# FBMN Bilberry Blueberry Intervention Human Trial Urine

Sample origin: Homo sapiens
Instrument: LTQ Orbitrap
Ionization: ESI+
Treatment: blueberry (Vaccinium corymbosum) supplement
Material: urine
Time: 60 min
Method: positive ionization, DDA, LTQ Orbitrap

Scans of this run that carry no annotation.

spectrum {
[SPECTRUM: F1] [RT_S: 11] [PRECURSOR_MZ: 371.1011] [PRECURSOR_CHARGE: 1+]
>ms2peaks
143.0360 / 15.0%,
190.7952 / 11.3%,
190.8195 / 10.8%,
190.8478 / 17.1%,
190.8735 / 7.3%,
190.9245 / 16.6%,
191.0009 / 12.3%,
191.7710 / 20.2%,
199.8233 / 9.5%,
262.8075 / 13.5%,
263.1885 / 8.3%,
283.9773 / 6.9%,
307.6842 / 11.1%,
315.2812 / 11.7%,
343.2602 / 18.5%,
348.9289 / 10.1%,
355.0694 / 100.0%
}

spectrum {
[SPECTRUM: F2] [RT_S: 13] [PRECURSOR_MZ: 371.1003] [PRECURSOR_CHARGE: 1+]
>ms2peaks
143.0415 / 14.7%,
190.7846 / 19.0%,
190.8398 / 13.8%,
190.8537 / 8.8%,
190.9127 / 7.7%,
190.9302 / 11.2%,
190.9585 / 11.6%,
190.9845 / 8.2%,
191.0072 / 12.8%,
191.7801 / 14.9%,
199.8212 / 10.2%,
262.8076 / 18.4%,
307.6972 / 11.2%,
315.3647 / 8.2%,
341.3961 / 7.6%,
343.2593 / 14.6%,
348.9181 / 7.8%,
355.0692 / 100.0%
}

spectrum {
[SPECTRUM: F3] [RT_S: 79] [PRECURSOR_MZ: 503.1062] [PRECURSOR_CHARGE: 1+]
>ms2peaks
143.0397 / 7.0%,
182.0800 / 11.6%,
190.7745 / 8.2%,
190.7938 / 5.9%,
190.8104 / 6.7%,
190.8679 / 6.7%,
190.9311 / 6.4%,
191.0044 / 5.6%,
191.7769 / 5.5%,
199.8211 / 6.3%,
281.0512 / 11.6%,
299.0609 / 11.6%,
304.0660 / 13.7%,
307.6930 / 5.2%,
322.0761 / 100.0%,
343.2607 / 7.0%,
348.9472 / 5.6%,
467.2118 / 13.3%
}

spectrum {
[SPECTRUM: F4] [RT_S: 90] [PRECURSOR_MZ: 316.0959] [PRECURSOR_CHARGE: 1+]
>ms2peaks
127.8365 / 6.1%,
127.8784 / 6.1%,
143.0353 / 7.1%,
190.7708 / 5.5%,
190.7886 / 8.0%,
190.8297 / 4.7%,
190.8640 / 8.7%,
190.9607 / 5.3%,
190.9816 / 7.5%,
191.0355 / 4.3%,
191.0570 / 6.3%,
191.1344 / 4.7%,
191.7697 / 7.9%,
199.8270 / 4.1%,
203.0479 / 100.0%,
213.0688 / 45.6%,
262.8160 / 5.4%,
307.6852 / 4.1%
}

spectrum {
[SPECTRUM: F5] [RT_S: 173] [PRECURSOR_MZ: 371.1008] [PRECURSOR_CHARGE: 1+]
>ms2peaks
143.0323 / 13.0%,
156.9793 / 5.4%,
173.0770 / 5.2%,
190.7837 / 7.6%,
190.8067 / 10.7%,
190.8702 / 10.0%,
190.9183 / 10.6%,
190.9419 / 10.1%,
191.0159 / 8.2%,
199.8186 / 7.5%,
246.0206 / 5.4%,
262.8096 / 10.9%,
307.6787 / 9.5%,
341.4096 / 6.5%,
343.2628 / 9.5%,
353.2015 / 6.9%,
355.0687 / 100.0%,
358.0980 / 5.1%
}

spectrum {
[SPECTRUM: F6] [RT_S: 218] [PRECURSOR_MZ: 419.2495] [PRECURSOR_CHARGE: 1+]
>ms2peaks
150.0843 / 2.2%,
190.8238 / 2.4%,
190.9006 / 2.6%,
191.0889 / 8.2%,
191.7702 / 2.1%,
192.0952 / 30.2%,
193.1015 / 10.6%,
210.1281 / 100.0%,
343.2639 / 2.1%
}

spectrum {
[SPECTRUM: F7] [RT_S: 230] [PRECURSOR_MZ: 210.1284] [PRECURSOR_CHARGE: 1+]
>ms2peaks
70.9209 / 3.7%,
143.0445 / 2.6%,
156.9760 / 3.1%,
168.9548 / 2.4%,
170.9798 / 3.0%,
173.0723 / 3.0%,
190.7776 / 7.3%,
190.7979 / 4.3%,
190.8192 / 5.4%,
190.8392 / 5.6%,
190.8650 / 2.3%,
190.8778 / 3.7%,
190.9149 / 4.9%,
190.9933 / 3.9%,
191.0886 / 29.1%,
192.0952 / 100.0%,
193.1014 / 39.7%
}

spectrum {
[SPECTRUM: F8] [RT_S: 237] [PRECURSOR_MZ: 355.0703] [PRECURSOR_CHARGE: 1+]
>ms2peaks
143.0352 / 21.5%,
170.9718 / 9.2%,
190.7935 / 13.2%,
190.8101 / 15.9%,
190.8310 / 16.2%,
190.8532 / 14.5%,
190.9323 / 16.2%,
191.7698 / 22.3%,
199.8217 / 16.0%,
262.8140 / 13.3%,
266.9992 / 42.5%,
268.9760 / 14.6%,
285.0091 / 100.0%,
287.2913 / 9.1%,
307.6839 / 15.5%,
315.3871 / 15.4%,
341.3573 / 10.4%,
343.2627 / 16.4%
}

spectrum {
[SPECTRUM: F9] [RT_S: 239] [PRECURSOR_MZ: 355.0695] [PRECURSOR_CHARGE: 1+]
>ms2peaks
143.0370 / 15.8%,
156.9842 / 9.1%,
179.0336 / 18.8%,
190.7985 / 11.5%,
190.8131 / 8.4%,
190.8361 / 9.7%,
190.8568 / 16.8%,
190.9303 / 13.1%,
190.9574 / 9.7%,
191.7727 / 21.4%,
199.8196 / 9.0%,
262.8066 / 15.6%,
266.9974 / 34.7%,
268.9773 / 14.9%,
285.0091 / 100.0%,
307.6873 / 9.3%,
343.2572 / 17.8%,
348.9273 / 9.8%
}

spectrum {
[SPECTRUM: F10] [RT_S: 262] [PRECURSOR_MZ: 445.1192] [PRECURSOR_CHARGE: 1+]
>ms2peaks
143.0321 / 14.4%,
156.9778 / 10.5%,
190.7696 / 14.8%,
190.8222 / 14.2%,
190.8410 / 12.2%,
190.8839 / 16.5%,
190.9047 / 11.3%,
190.9266 / 10.4%,
190.9555 / 10.3%,
191.0009 / 7.4%,
199.8197 / 10.3%,
262.8138 / 13.0%,
307.6767 / 15.0%,
315.3568 / 7.7%,
343.2711 / 12.5%,
348.9388 / 8.7%,
359.0247 / 7.9%,
429.0877 / 100.0%
}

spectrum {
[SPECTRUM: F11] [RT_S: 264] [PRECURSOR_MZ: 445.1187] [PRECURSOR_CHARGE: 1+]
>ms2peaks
127.8331 / 12.7%,
143.0298 / 12.0%,
156.9759 / 7.4%,
190.7776 / 8.3%,
190.7995 / 14.1%,
190.8466 / 10.0%,
190.8861 / 7.4%,
190.9126 / 16.7%,
190.9877 / 10.0%,
199.8183 / 12.8%,
262.8212 / 11.9%,
307.6743 / 11.7%,
315.3836 / 11.6%,
341.3895 / 8.6%,
341.4171 / 8.9%,
343.2792 / 12.8%,
353.1912 / 9.4%,
429.0881 / 100.0%
}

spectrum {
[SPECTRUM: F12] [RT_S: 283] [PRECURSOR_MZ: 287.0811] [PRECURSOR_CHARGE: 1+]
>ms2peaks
70.9209 / 4.6%,
76.9221 / 2.6%,
124.0751 / 6.0%,
143.0370 / 5.3%,
168.1955 / 3.0%,
177.0670 / 100.0%,
190.7802 / 3.8%,
190.8071 / 6.1%,
190.8287 / 5.2%,
190.8673 / 4.9%,
190.9411 / 4.2%,
190.9687 / 3.0%,
191.0952 / 2.5%,
191.7733 / 5.4%,
199.8154 / 2.8%,
201.8776 / 2.7%,
262.8026 / 5.7%,
269.0951 / 4.2%
}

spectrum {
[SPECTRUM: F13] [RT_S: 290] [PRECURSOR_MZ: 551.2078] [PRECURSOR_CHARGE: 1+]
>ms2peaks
143.0290 / 12.8%,
190.7749 / 13.2%,
190.7815 / 13.4%,
190.8281 / 13.7%,
190.8681 / 16.2%,
199.8186 / 14.4%,
262.8068 / 20.2%,
287.0997 / 100.0%,
307.6724 / 12.2%,
343.2583 / 18.0%,
379.1480 / 12.7%,
415.1467 / 17.3%,
446.1898 / 32.0%,
467.2082 / 31.7%,
489.1974 / 22.3%,
507.2064 / 41.1%,
533.1870 / 36.3%,
534.1703 / 12.2%
}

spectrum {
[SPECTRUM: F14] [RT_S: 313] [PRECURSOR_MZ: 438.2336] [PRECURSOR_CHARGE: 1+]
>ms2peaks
127.8262 / 4.6%,
143.0295 / 8.3%,
156.9748 / 4.3%,
190.7795 / 6.5%,
190.8053 / 6.6%,
190.8445 / 8.2%,
190.8860 / 4.9%,
190.9074 / 5.7%,
190.9197 / 4.7%,
191.0243 / 5.9%,
191.1006 / 4.0%,
199.8191 / 5.4%,
262.8153 / 7.0%,
263.1494 / 9.7%,
307.6700 / 4.5%,
343.2689 / 6.7%,
348.9199 / 4.3%,
394.2441 / 100.0%
}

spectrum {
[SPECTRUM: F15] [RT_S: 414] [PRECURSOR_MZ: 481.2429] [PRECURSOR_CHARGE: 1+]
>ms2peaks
143.0273 / 4.3%,
190.8004 / 2.9%,
190.8189 / 3.3%,
190.8342 / 3.1%,
190.9162 / 2.9%,
190.9462 / 3.5%,
199.8206 / 2.9%,
262.8069 / 4.4%,
269.1909 / 3.9%,
287.1999 / 7.0%,
305.2104 / 100.0%,
307.6660 / 2.7%,
343.2571 / 4.4%,
348.9261 / 2.9%,
353.1861 / 3.1%,
463.2388 / 2.6%,
467.2089 / 10.9%,
474.9246 / 3.8%
}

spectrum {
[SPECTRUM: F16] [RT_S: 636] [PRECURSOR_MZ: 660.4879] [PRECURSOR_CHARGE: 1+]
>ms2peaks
190.8601 / 11.3%,
190.8715 / 8.1%,
190.8903 / 6.8%,
190.9282 / 9.7%,
190.9889 / 10.4%,
191.0181 / 16.2%,
191.0445 / 9.0%,
191.1591 / 6.8%,
199.8151 / 9.9%,
262.7966 / 12.3%,
307.6646 / 8.4%,
341.6917 / 9.4%,
343.2412 / 10.4%,
348.9108 / 8.7%,
467.1920 / 26.9%,
474.9109 / 8.6%,
572.1050 / 26.2%,
643.4616 / 100.0%
}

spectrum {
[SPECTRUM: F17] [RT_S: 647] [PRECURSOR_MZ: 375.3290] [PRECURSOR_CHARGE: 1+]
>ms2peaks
127.8619 / 6.3%,
127.8771 / 6.3%,
143.0243 / 9.8%,
190.7983 / 9.1%,
190.8170 / 11.2%,
190.8883 / 10.5%,
190.9134 / 8.5%,
190.9497 / 9.7%,
191.0250 / 9.2%,
191.0979 / 6.0%,
199.8144 / 6.1%,
211.2048 / 16.9%,
262.7987 / 12.1%,
313.2366 / 100.0%,
315.3941 / 5.9%,
343.2431 / 10.5%,
348.9255 / 5.9%,
353.1813 / 6.8%
}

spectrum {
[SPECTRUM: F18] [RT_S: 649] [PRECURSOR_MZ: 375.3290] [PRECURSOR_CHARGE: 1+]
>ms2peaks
127.8256 / 10.9%,
127.8685 / 6.9%,
143.0279 / 10.1%,
156.9729 / 7.0%,
190.7693 / 11.0%,
190.8055 / 6.4%,
190.8473 / 12.9%,
190.8676 / 9.8%,
190.9037 / 12.3%,
190.9441 / 8.5%,
190.9626 / 12.1%,
191.0215 / 8.0%,
211.2050 / 23.6%,
262.7941 / 9.4%,
307.6666 / 6.9%,
313.2366 / 100.0%,
343.2413 / 12.6%,
353.1905 / 7.1%
}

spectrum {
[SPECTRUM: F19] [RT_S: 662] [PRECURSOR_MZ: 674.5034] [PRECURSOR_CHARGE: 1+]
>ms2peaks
190.8026 / 6.0%,
190.8159 / 4.2%,
190.8349 / 7.0%,
190.8908 / 7.8%,
190.9474 / 7.9%,
190.9713 / 4.6%,
191.0249 / 5.7%,
199.8145 / 6.4%,
262.7912 / 6.7%,
309.1873 / 4.9%,
315.6581 / 4.2%,
343.2397 / 7.6%,
467.1837 / 16.1%,
474.8910 / 5.7%,
503.3029 / 8.0%,
572.0676 / 14.1%,
657.4771 / 100.0%,
672.7379 / 14.6%
}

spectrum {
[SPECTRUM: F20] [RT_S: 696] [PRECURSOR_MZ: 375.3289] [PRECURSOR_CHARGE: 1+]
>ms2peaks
127.8315 / 7.6%,
127.8504 / 9.6%,
143.0265 / 9.2%,
190.7950 / 11.0%,
190.8134 / 11.3%,
190.8532 / 8.7%,
190.8735 / 15.7%,
190.9290 / 10.5%,
190.9687 / 13.0%,
191.0054 / 7.9%,
191.0456 / 10.7%,
199.8158 / 8.7%,
211.2048 / 17.3%,
262.8106 / 8.0%,
307.6678 / 9.9%,
313.2363 / 100.0%,
341.6632 / 7.5%,
343.2539 / 8.2%
}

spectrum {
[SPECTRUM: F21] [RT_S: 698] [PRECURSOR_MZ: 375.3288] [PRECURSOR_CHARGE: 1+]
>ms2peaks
127.8360 / 10.8%,
143.0163 / 7.2%,
143.0323 / 11.7%,
190.7706 / 14.1%,
190.8131 / 17.5%,
190.8432 / 8.6%,
190.8669 / 9.2%,
190.8914 / 16.0%,
190.9325 / 11.3%,
190.9803 / 9.4%,
191.0107 / 11.5%,
199.8167 / 10.7%,
211.2051 / 25.6%,
262.8050 / 13.6%,
307.6673 / 9.1%,
313.2363 / 100.0%,
343.2544 / 16.1%,
348.9768 / 10.4%
}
